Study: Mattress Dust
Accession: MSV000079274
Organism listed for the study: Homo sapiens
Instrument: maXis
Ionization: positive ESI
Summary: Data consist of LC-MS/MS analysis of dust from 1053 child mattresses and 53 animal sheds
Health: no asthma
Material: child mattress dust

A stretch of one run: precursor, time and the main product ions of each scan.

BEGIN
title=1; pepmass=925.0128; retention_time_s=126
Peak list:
	677.9791|36
	789.9966|31
	922.0128|999
	923.0149|376
END

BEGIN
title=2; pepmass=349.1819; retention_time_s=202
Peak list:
	199.1326|258
	200.1354|42
	288.2127|77
	349.1819|999
END

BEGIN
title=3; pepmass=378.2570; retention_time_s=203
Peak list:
	109.1041|46
	199.1321|999
	200.1339|114
	318.2251|332
	319.2280|56
END

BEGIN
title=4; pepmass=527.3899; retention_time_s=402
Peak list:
	100.1143|67
	143.1174|999
	144.1207|103
	217.1888|400
	285.2272|387
	286.2284|56
	311.2044|178
	359.2982|56
	385.2776|66
	527.3851|72
END

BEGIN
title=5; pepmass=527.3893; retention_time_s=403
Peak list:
	126.0924|53
	143.1182|999
	144.1213|90
	217.1893|150
	285.2262|558
	286.2291|110
	311.2052|129
	312.2111|53
	385.2720|52
	453.3131|48
END

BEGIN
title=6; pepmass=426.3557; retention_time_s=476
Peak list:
	95.0865|61
	97.1032|42
	107.0887|50
	109.1011|60
	145.1001|42
	175.1461|44
	307.2605|999
	308.2652|178
	309.2695|51
	426.3556|217
END

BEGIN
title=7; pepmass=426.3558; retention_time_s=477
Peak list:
	95.0868|52
	107.0869|49
	109.1009|76
	123.1201|66
	133.0990|67
	307.2609|999
	308.2640|277
	309.2638|81
	426.3516|128
END

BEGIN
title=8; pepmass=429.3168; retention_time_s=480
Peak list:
	307.2624|85
	308.2643|146
	322.3095|49
	323.3084|290
	324.3142|75
	427.3605|60
	429.3171|999
END

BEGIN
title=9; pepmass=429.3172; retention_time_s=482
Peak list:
	95.0882|42
	307.2606|123
	308.2636|107
	322.3079|41
	323.3092|135
	324.3125|51
	426.3661|32
	429.3154|999
END

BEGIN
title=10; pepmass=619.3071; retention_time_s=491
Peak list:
	499.3621|56
	500.3628|35
	617.3621|24
	619.3076|999
END

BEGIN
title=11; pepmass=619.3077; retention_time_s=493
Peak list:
	142.9390|23
	499.3582|75
	500.3604|21
	617.3610|22
	619.3073|999
END

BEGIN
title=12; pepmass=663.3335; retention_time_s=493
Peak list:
	543.3859|47
	583.3715|35
	661.3911|39
	663.3354|999
END
